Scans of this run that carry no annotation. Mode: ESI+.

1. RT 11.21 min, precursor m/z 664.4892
115.0750|355,
117.0916|952,
157.1048|304,
175.1327|434,
186.1251|693,
233.1737|276,
313.2010|398,
331.2134|368,
342.2216|245,
380.2467|757,
389.2537|918,
409.2690|807,
409.7722|394,
438.2876|1000,
438.7904|499,
447.2934|982,
448.2972|316,
467.3113|676,
467.8118|421,
496.3329|354,
496.8321|348,
505.3371|710,
506.3363|264,
525.3527|434,
554.3763|288,
554.8786|237,
563.3798|711,
621.4241|841

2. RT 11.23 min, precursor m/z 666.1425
115.0757|187,
117.0913|576,
157.1055|268,
175.1344|451,
186.1251|312,
233.1766|214,
313.1999|461,
351.2243|329,
371.2422|265,
380.2461|542,
389.2528|585,
409.2691|492,
409.7699|323,
438.2889|438,
438.7924|295,
447.2941|1000,
467.3115|542,
467.8124|313,
496.3345|299,
496.8308|252,
505.3362|654,
506.3376|219,
525.3542|357,
525.8557|230,
563.3809|528,
621.4213|744,
622.4221|278,
663.4658|220

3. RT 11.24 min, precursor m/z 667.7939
117.0919|46,
157.1059|16,
175.1325|33,
186.1259|23,
233.1757|20,
313.1993|23,
331.2124|17,
351.2262|22,
371.2413|26,
380.2475|35,
380.7499|16,
389.2516|61,
409.2695|47,
409.7719|19,
438.2904|53,
438.7913|29,
447.2963|74,
448.3013|20,
467.3119|52,
496.3330|33,
505.3372|55,
525.3535|21,
554.3655|18,
563.3788|51,
564.3828|17,
621.4202|60,
622.4227|22,
667.7941|1000

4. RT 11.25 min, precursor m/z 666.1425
115.0760|291,
117.0915|618,
157.1075|286,
175.1339|455,
186.1252|469,
215.1466|241,
233.1754|317,
313.1984|297,
331.2101|334,
342.2184|275,
371.2396|291,
380.2471|565,
380.7510|279,
389.2509|860,
409.2698|663,
409.7701|290,
438.2887|623,
438.7893|330,
447.2932|1000,
467.3118|529,
467.8152|456,
496.3336|527,
496.8344|338,
505.3370|965,
525.3536|323,
525.8531|248,
563.3784|633,
621.4211|777

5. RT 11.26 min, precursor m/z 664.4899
99.0824|224,
117.0919|501,
157.1042|335,
157.1229|232,
175.1341|507,
186.1260|308,
313.2012|270,
331.2143|259,
351.2265|298,
371.2441|354,
380.2475|458,
380.7501|223,
389.2517|695,
409.2685|865,
438.2895|719,
438.7914|361,
447.2935|1000,
448.2979|239,
467.3116|576,
467.8125|290,
496.3319|548,
496.8351|226,
505.3369|688,
525.3538|378,
554.3776|231,
563.3789|620,
621.4210|608,
622.4218|261

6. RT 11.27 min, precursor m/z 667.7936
99.0815|16,
117.0922|40,
157.1050|17,
175.1338|33,
186.1247|22,
313.1995|29,
351.2273|16,
371.2403|21,
380.2485|35,
380.7509|17,
389.2523|54,
409.2687|52,
409.7703|19,
438.2903|51,
438.7939|34,
447.2943|65,
448.2969|20,
467.3099|46,
467.8123|22,
496.3330|37,
496.8339|20,
505.3373|50,
525.3535|26,
525.8575|18,
563.3783|55,
621.4233|47,
622.4229|18,
667.7944|1000

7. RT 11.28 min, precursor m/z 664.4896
117.0920|530,
157.1056|228,
175.1326|468,
186.1255|336,
215.1479|226,
233.1752|301,
313.1990|266,
331.2123|243,
351.2257|316,
371.2424|261,
380.2481|521,
389.2516|705,
409.2686|512,
409.7693|269,
438.2888|626,
438.7909|291,
447.2937|1000,
448.2961|191,
467.3106|611,
467.8151|312,
496.3337|397,
496.8321|303,
505.3357|633,
525.3516|289,
525.8561|270,
563.3782|560,
564.3794|190,
621.4243|667

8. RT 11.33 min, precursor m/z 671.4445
667.4618|63,
667.7941|845,
668.1288|1000,
668.4626|719,
668.7973|228,
669.1326|68

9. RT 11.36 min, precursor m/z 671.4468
667.4578|55,
667.7936|686,
668.1274|1000,
668.4614|672,
668.7982|214,
669.1320|69

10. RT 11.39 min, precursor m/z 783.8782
87.0460|69,
99.0816|80,
117.0915|88,
157.1215|64,
175.1326|80,
233.1767|49,
389.2526|83,
409.2682|124,
409.7694|54,
438.2896|118,
438.7913|89,
447.2970|73,
467.3111|157,
467.8174|99,
496.3381|81,
496.8349|82,
505.3408|131,
525.3526|98,
554.3754|70,
554.8810|53,
583.4022|89,
583.8997|49,
612.4183|59,
621.4269|72,
679.4688|95,
737.5053|122,
738.5193|53,
783.8799|1000

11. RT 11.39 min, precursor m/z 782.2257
99.0800|430,
108.0885|495,
117.0928|693,
157.1054|415,
157.1241|526,
175.1328|511,
215.1478|774,
273.1888|396,
380.2494|505,
409.2684|737,
409.7648|749,
438.2906|839,
438.7907|802,
447.2903|842,
467.3112|688,
467.8149|954,
496.3327|656,
496.8386|814,
505.3362|663,
525.3447|464,
525.8575|372,
554.3763|514,
563.3746|712,
583.4062|437,
621.4191|1000,
641.4375|375,
679.4603|669,
737.5013|492

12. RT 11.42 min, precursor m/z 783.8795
157.1044|60,
175.1344|63,
186.1259|52,
215.1436|37,
233.1753|45,
380.2477|51,
389.2518|60,
409.2674|91,
409.7695|64,
438.2915|177,
438.7890|33,
447.2918|41,
466.3028|35,
467.3092|112,
467.8108|50,
496.3318|117,
505.3361|44,
525.3524|108,
525.8542|69,
554.3761|79,
554.8754|38,
563.3858|33,
583.3874|44,
612.9211|49,
621.4242|63,
679.4636|43,
737.5035|60,
783.8788|1000

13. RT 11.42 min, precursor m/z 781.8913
99.0812|318,
115.0773|409,
117.0919|736,
157.1037|606,
157.1234|371,
186.1241|582,
215.1469|307,
233.1788|354,
380.2511|341,
380.7467|394,
389.2501|459,
409.7693|307,
438.2932|804,
438.7890|358,
447.2932|535,
467.3059|541,
467.8129|420,
496.3320|879,
496.8333|384,
505.3326|608,
525.3559|1000,
554.3738|595,
554.8768|554,
563.3735|354,
583.3979|516,
621.4239|480,
679.4620|624,
737.5073|561

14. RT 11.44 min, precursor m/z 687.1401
115.0763|39,
117.0921|65,
175.1343|50,
313.2016|31,
351.2259|30,
380.2448|38,
387.2437|28,
389.2540|81,
409.2688|54,
438.2916|50,
438.7952|48,
447.2945|95,
467.3139|54,
467.8164|27,
496.3300|75,
496.8334|54,
505.3124|26,
505.3362|32,
506.3385|28,
525.3568|52,
554.3786|26,
563.3754|41,
621.4210|58,
668.1210|35,
679.4634|79,
680.4650|34,
685.4389|231,
687.1409|1000

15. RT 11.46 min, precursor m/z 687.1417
115.0773|31,
117.0914|62,
157.1225|32,
233.1748|39,
313.2017|24,
380.2490|39,
389.2487|41,
409.2659|34,
409.7718|49,
437.2812|33,
438.2896|86,
438.7942|31,
447.2942|65,
467.3159|50,
467.8130|36,
495.3211|20,
496.3312|47,
496.8331|21,
497.3291|21,
503.3180|21,
505.3381|67,
525.3592|31,
563.3769|63,
621.4218|59,
622.4172|33,
679.4578|56,
685.4375|124,
687.1406|1000

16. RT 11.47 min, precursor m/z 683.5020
115.0749|445,
117.0913|507,
175.1353|342,
186.1241|495,
233.1739|391,
313.2029|276,
351.2259|398,
380.2475|581,
380.7504|255,
389.2517|491,
409.2645|1000,
409.7720|330,
438.2899|909,
438.7927|340,
445.2825|321,
447.2914|549,
467.3072|488,
467.8103|288,
496.3335|535,
496.8309|380,
505.3328|770,
525.3512|450,
554.3726|293,
563.3756|717,
621.4247|510,
622.4241|221,
679.4667|573,
680.4711|309

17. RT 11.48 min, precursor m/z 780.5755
115.0747|376,
117.0923|403,
175.1336|589,
186.1245|385,
233.1764|448,
351.2275|293,
380.2453|535,
380.7483|316,
409.2672|542,
409.7671|325,
438.2910|702,
438.7923|393,
447.2952|625,
467.3112|1000,
467.8156|444,
496.3315|931,
496.8340|641,
505.3351|448,
525.3508|442,
525.8531|311,
554.3813|522,
563.3798|543,
583.3992|451,
583.8983|319,
621.4219|307,
641.4378|344,
679.4672|472,
737.5042|519

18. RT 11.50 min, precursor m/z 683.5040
117.0908|795,
157.1060|329,
175.1339|651,
233.1757|499,
313.2008|443,
331.2116|336,
351.2265|481,
380.2466|581,
389.2526|696,
409.2695|819,
409.7712|347,
438.2898|1000,
438.7947|319,
447.2950|817,
467.3094|667,
467.8123|628,
496.3341|751,
496.8363|495,
505.3344|852,
525.3547|421,
525.8550|465,
554.3785|319,
563.3777|718,
583.3937|333,
621.4193|641,
622.4261|291,
679.4663|751,
680.4668|521

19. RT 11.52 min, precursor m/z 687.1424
115.0775|17,
117.0916|46,
157.1049|19,
175.1337|26,
186.1251|20,
215.1462|15,
233.1759|19,
313.1977|26,
380.2494|40,
389.2544|44,
409.2686|63,
409.7697|26,
438.2907|52,
438.7929|28,
447.2938|61,
467.3124|51,
467.8153|29,
496.3326|38,
496.8304|18,
505.3365|29,
525.3557|24,
563.3758|36,
583.3928|15,
621.4209|41,
679.4652|58,
680.4620|17,
685.4319|15,
687.1420|1000

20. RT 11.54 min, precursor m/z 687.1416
117.0920|38,
157.1043|19,
175.1335|28,
186.1247|19,
313.1974|22,
331.2101|18,
351.2248|19,
371.2416|24,
380.2486|37,
389.2520|36,
409.2673|44,
409.7695|20,
438.2913|54,
438.7903|26,
447.2929|51,
448.3010|18,
467.3126|54,
467.8127|19,
496.3324|37,
496.8327|23,
505.3345|44,
525.3538|34,
554.3743|19,
563.3771|32,
621.4186|43,
622.4239|18,
679.4630|46,
687.1408|1000

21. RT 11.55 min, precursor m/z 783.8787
99.0823|44,
117.0917|77,
157.1230|35,
175.1355|61,
273.1884|29,
313.2011|29,
351.2264|28,
380.2484|38,
389.2517|44,
409.2693|90,
438.2882|62,
438.7929|28,
447.2920|69,
467.3137|76,
467.8140|31,
496.3311|70,
496.8324|57,
505.3355|44,
525.3535|83,
525.8557|57,
554.3782|48,
554.8754|37,
563.3799|44,
583.3954|50,
621.4177|46,
679.4584|49,
737.5081|53,
783.8800|1000

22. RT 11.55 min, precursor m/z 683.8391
117.0919|576,
157.1049|326,
175.1334|668,
186.1246|403,
233.1755|469,
313.1988|398,
351.2229|377,
371.2404|366,
380.2497|765,
380.7517|393,
389.2519|821,
409.2706|694,
409.7715|371,
438.2915|1000,
438.7923|382,
447.2938|987,
467.3123|846,
467.8123|507,
496.3344|617,
496.8357|311,
505.3370|877,
525.3545|700,
554.3719|367,
563.3792|636,
621.4191|795,
622.4249|288,
679.4606|803,
680.4694|318

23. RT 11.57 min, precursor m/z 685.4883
99.0816|273,
117.0911|564,
157.1046|293,
175.1331|493,
186.1240|299,
233.1770|257,
313.2003|318,
351.2249|274,
371.2417|244,
380.2473|601,
389.2523|686,
409.2696|624,
409.7708|297,
438.2892|753,
438.7927|394,
447.2938|1000,
467.3095|598,
467.8148|232,
496.3312|587,
496.8338|335,
505.3359|626,
506.3401|250,
525.3528|358,
525.8563|232,
554.3728|252,
563.3776|578,
621.4208|709,
679.4618|792

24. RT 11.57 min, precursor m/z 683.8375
117.0916|608,
157.1227|356,
175.1339|362,
186.1244|392,
233.1749|413,
313.2007|341,
331.2118|406,
351.2255|344,
371.2414|314,
380.2474|608,
380.7502|301,
389.2525|849,
409.2693|761,
409.7728|351,
438.2902|989,
438.7901|498,
447.2947|951,
467.3128|686,
467.8134|321,
496.3311|711,
496.8349|384,
505.3362|808,
525.3526|473,
554.3749|394,
563.3782|682,
621.4216|677,
679.4611|1000,
680.4642|342

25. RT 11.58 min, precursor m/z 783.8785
99.0808|29,
117.0919|47,
157.1239|39,
175.1338|42,
186.1254|44,
233.1771|37,
351.2298|32,
380.2484|58,
389.2539|34,
409.2685|65,
438.2883|91,
438.7877|40,
447.2932|56,
467.3123|71,
467.8147|68,
496.3294|72,
496.8306|43,
505.3387|37,
525.3519|66,
525.8524|52,
526.3569|38,
554.3742|85,
563.3795|30,
583.3895|39,
621.4189|51,
679.4611|62,
737.5042|52,
783.8790|1000

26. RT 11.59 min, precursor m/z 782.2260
117.0923|662,
157.1206|395,
175.1323|679,
186.1265|498,
351.2232|425,
371.2424|332,
380.2501|334,
389.2508|508,
409.2660|577,
438.2943|728,
438.7901|321,
447.2961|677,
467.3113|1000,
467.8127|425,
496.3317|862,
496.8333|411,
505.3337|488,
525.3546|750,
525.8580|609,
554.3759|383,
563.3754|533,
583.4007|467,
612.9142|415,
621.4222|488,
641.4370|291,
679.4645|394,
737.5022|626,
738.5055|320

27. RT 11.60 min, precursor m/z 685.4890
117.0919|631,
175.1333|479,
186.1254|428,
233.1753|317,
313.1999|389,
342.2212|272,
351.2275|347,
380.2456|662,
389.2527|910,
409.2672|752,
409.7692|378,
438.2895|996,
438.7909|394,
447.2931|1000,
467.3121|720,
467.8135|411,
496.3333|611,
496.8330|324,
505.3354|832,
525.3522|619,
525.8545|338,
554.3768|391,
563.3790|731,
583.3957|297,
621.4205|820,
622.4227|346,
679.4622|893,
680.4672|342

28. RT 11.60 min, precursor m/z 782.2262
117.0906|487,
157.1213|336,
175.1337|460,
186.1240|729,
233.1761|489,
331.2098|265,
380.2455|511,
380.7538|263,
389.2513|379,
409.2703|717,
409.7692|409,
438.2903|905,
438.7899|436,
447.2929|705,
467.3116|1000,
467.8092|329,
496.3334|830,
496.8352|475,
505.3370|400,
506.3411|277,
525.3541|759,
525.8597|397,
554.3779|905,
554.8735|298,
563.3774|409,
583.3989|301,
679.4662|522,
737.5078|351

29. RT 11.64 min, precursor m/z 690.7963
686.8060|65,
687.1406|845,
687.4750|1000,
687.8086|725,
688.1439|211,
688.4818|105

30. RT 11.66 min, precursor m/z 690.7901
686.8040|79,
687.1404|1000,
687.4753|987,
687.8090|618,
688.1436|208,
688.4778|71

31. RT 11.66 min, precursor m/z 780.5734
117.0917|676,
157.1065|462,
157.1205|398,
175.1338|667,
186.1254|624,
215.1469|420,
273.1852|390,
380.2490|836,
389.2513|758,
409.2655|831,
438.2899|958,
438.7930|693,
447.2917|716,
467.3116|999,
467.8150|718,
496.3308|1000,
496.8296|506,
505.3373|564,
525.3503|800,
525.8510|561,
554.3758|826,
554.8784|420,
563.3779|438,
583.3992|589,
612.4233|497,
621.4201|417,
679.4672|521,
737.5097|571

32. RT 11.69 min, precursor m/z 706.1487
115.0772|51,
157.1010|41,
175.1282|39,
186.1211|39,
261.1328|49,
262.1314|51,
273.1826|52,
365.1360|185,
379.2415|46,
389.2465|47,
409.2710|39,
409.7754|40,
437.2914|71,
467.3111|54,
503.3203|48,
505.3365|48,
525.3622|48,
563.3721|43,
621.4177|50,
679.4669|40,
686.8086|375,
687.1444|416,
687.4712|189,
687.8103|89,
706.1533|1000

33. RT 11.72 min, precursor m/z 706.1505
115.0750|39,
117.0924|109,
175.1333|35,
186.1247|33,
313.1977|32,
351.2179|34,
365.1388|93,
366.1401|43,
380.7367|37,
389.2493|41,
408.2650|28,
409.2647|41,
447.2903|54,
448.2970|36,
467.3110|41,
467.8113|37,
496.3289|51,
496.8365|31,
505.3302|40,
563.3759|36,
621.4167|35,
677.4530|33,
679.4641|45,
686.8036|122,
687.1389|273,
687.4768|102,
687.8099|53,
706.1549|1000

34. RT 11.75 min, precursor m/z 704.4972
115.0759|389,
117.0912|1000,
175.1329|817,
186.1258|521,
233.1747|479,
273.1852|377,
290.1547|353,
365.1353|695,
380.2457|557,
389.2498|443,
409.2661|659,
438.2913|518,
438.7907|362,
447.2984|623,
467.3110|512,
496.3443|398,
496.8329|458,
503.3192|416,
505.3347|575,
524.3419|359,
525.3517|431,
563.3729|494,
583.3936|383,
619.4070|362,
621.4255|515,
679.4656|904,
686.8107|820,
687.1392|536

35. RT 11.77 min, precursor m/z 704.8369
99.0814|427,
117.0897|385,
157.1200|326,
175.1338|332,
302.2082|382,
313.1981|469,
342.2247|294,
365.1391|777,
371.2422|371,
380.2489|435,
389.2557|568,
408.2575|393,
409.2697|1000,
438.2914|777,
438.7939|363,
447.2919|838,
448.2844|318,
466.3013|406,
467.3075|668,
467.8104|321,
496.3304|944,
505.3404|478,
525.3534|711,
563.3748|727,
621.4235|759,
679.4582|624,
680.4638|406,
686.8135|422

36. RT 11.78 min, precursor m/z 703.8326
115.0768|489,
117.0921|487,
157.1040|372,
175.1339|628,
186.1230|529,
215.1476|396,
233.1758|505,
331.2046|377,
351.2256|473,
380.2466|692,
389.2514|888,
409.2719|850,
409.7647|556,
438.2935|973,
447.2963|808,
467.3064|532,
467.8130|580,
495.3313|401,
496.3267|893,
496.8280|404,
503.3214|353,
505.3351|1000,
525.3549|567,
554.3718|471,
554.8783|430,
563.3852|559,
621.4138|962,
679.4658|896

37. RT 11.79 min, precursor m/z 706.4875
99.0834|28,
115.0764|25,
117.0917|45,
157.1031|19,
175.1342|30,
186.1246|27,
365.1342|41,
371.2387|18,
380.2467|39,
389.2516|62,
409.2683|52,
409.7740|25,
438.2882|50,
447.2977|62,
448.2908|21,
467.3120|32,
496.3280|43,
496.8327|22,
505.3395|30,
525.3548|28,
554.3741|33,
563.3786|47,
583.3936|19,
621.4225|32,
679.4633|39,
686.8113|27,
687.1470|22,
706.4885|1000

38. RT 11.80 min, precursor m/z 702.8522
117.0919|609,
157.1035|438,
186.1243|315,
313.1998|388,
331.2084|421,
365.1356|292,
380.2487|429,
380.7491|342,
389.2511|515,
409.2680|728,
409.7706|364,
438.2903|1000,
438.7872|341,
447.2934|763,
467.3091|866,
467.8131|461,
496.3315|570,
496.8367|389,
505.3380|376,
506.3418|322,
525.3538|446,
525.8563|357,
554.3771|312,
563.3790|423,
583.4050|302,
621.4196|522,
679.4589|505,
680.4645|267

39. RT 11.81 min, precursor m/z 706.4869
99.0811|22,
117.0926|37,
175.1311|22,
186.1247|33,
233.1738|22,
313.1990|25,
331.2097|28,
351.2244|48,
365.1419|20,
371.2365|21,
380.2505|22,
389.2497|45,
409.2701|45,
438.2885|31,
438.7929|19,
447.2925|52,
467.3084|42,
467.8113|28,
496.3313|30,
496.8367|24,
505.3332|40,
525.3525|35,
554.3706|20,
563.3798|35,
621.4171|33,
679.4639|40,
686.8002|21,
706.4876|1000

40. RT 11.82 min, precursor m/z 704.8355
99.0807|356,
117.0915|524,
157.1194|274,
175.1332|531,
186.1252|545,
331.2088|254,
351.2257|528,
365.1360|275,
371.2401|369,
380.2482|474,
380.7464|304,
389.2524|638,
409.2688|875,
409.7746|286,
438.2897|699,
447.2932|1000,
448.3005|273,
467.3105|573,
467.8145|354,
496.3313|604,
496.8343|316,
505.3344|636,
525.3531|502,
554.3788|364,
554.8838|327,
563.3783|515,
621.4216|686,
679.4625|751

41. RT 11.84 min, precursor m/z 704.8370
115.0751|369,
117.0911|589,
157.1210|279,
175.1332|461,
186.1236|275,
233.1763|335,
313.1942|364,
351.2236|288,
371.2415|383,
380.2479|816,
389.2524|828,
409.2681|1000,
409.7690|573,
438.2878|897,
438.7879|544,
447.2937|803,
467.3095|962,
467.8131|513,
496.3280|872,
496.8324|491,
505.3353|865,
525.3507|574,
525.8543|484,
554.3738|453,
563.3785|953,
583.3981|297,
621.4191|745,
679.4614|879

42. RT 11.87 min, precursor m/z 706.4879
117.0917|25,
175.1332|17,
186.1252|20,
313.2002|20,
351.2253|20,
365.1382|16,
380.2471|21,
380.7509|16,
389.2523|28,
409.2673|40,
409.7721|15,
438.2900|45,
438.7939|24,
447.2961|29,
467.3102|42,
467.8131|17,
496.3299|34,
496.8357|17,
505.3330|34,
525.3491|32,
525.8515|17,
554.3713|15,
554.8749|17,
563.3757|31,
621.4192|38,
679.4624|39,
680.4677|20,
706.4875|1000

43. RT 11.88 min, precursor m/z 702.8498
117.0913|492,
157.1049|337,
157.1211|368,
175.1339|437,
186.1238|438,
244.1664|283,
351.2255|472,
380.2483|655,
380.7498|376,
389.2523|797,
409.2686|896,
409.7693|437,
438.2907|921,
438.7874|450,
447.2940|1000,
467.3105|979,
467.8144|300,
496.3311|822,
496.8318|319,
505.3373|592,
506.3366|311,
525.3525|669,
554.3730|670,
563.3766|541,
583.3948|348,
621.4161|618,
679.4624|863,
680.4653|296

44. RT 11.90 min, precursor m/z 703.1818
117.0909|678,
157.1036|281,
175.1329|375,
186.1257|523,
233.1746|257,
273.1888|243,
342.2215|231,
371.2402|227,
380.2462|698,
380.7497|250,
389.2497|601,
409.2682|818,
409.7698|391,
438.2881|1000,
438.7914|455,
447.2951|694,
467.3119|761,
467.8126|606,
496.3315|681,
496.8327|398,
505.3352|730,
525.3527|541,
525.8510|228,
554.3785|259,
563.3774|449,
583.3989|276,
621.4208|566,
679.4641|695

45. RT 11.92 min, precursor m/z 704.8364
117.0914|609,
175.1339|330,
186.1241|337,
233.1751|268,
313.1987|301,
331.2122|203,
351.2259|324,
371.2408|268,
380.2488|552,
389.2511|749,
409.2694|799,
409.7692|327,
438.2889|893,
438.7892|433,
447.2943|854,
467.3112|1000,
467.8109|463,
496.3319|902,
496.8342|401,
505.3360|680,
525.3503|558,
554.3716|317,
554.8781|244,
563.3772|558,
621.4201|612,
622.4223|241,
679.4625|688,
680.4687|270

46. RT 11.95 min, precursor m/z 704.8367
117.0914|585,
157.1044|344,
175.1328|418,
186.1246|393,
313.1985|316,
351.2246|321,
371.2397|334,
380.2475|612,
380.7455|293,
389.2498|709,
409.2673|848,
409.7701|351,
438.2900|861,
438.7902|475,
447.2932|927,
448.2972|285,
467.3109|1000,
467.8113|444,
496.3308|652,
496.8312|411,
505.3347|812,
525.3519|622,
525.8536|312,
554.3753|351,
563.3763|649,
621.4175|703,
679.4625|908,
680.4644|276

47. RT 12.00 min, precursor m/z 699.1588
99.0808|281,
117.0917|796,
157.1069|282,
157.1209|375,
175.1333|686,
186.1257|310,
233.1751|295,
313.1979|320,
351.2247|355,
371.2395|328,
380.2461|535,
380.7474|307,
389.2526|766,
409.2683|727,
409.7699|412,
438.2896|969,
438.7920|387,
447.2911|1000,
467.3103|812,
467.8130|357,
496.3311|655,
496.8316|380,
505.3341|651,
525.3526|736,
554.3698|291,
563.3809|500,
621.4199|500,
679.4617|400

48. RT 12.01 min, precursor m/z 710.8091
706.4864|50,
706.8245|187,
707.1567|1000,
707.4918|548,
707.8240|228,
708.1541|58

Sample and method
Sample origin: Homo sapiens
Acquired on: maXis
Preparation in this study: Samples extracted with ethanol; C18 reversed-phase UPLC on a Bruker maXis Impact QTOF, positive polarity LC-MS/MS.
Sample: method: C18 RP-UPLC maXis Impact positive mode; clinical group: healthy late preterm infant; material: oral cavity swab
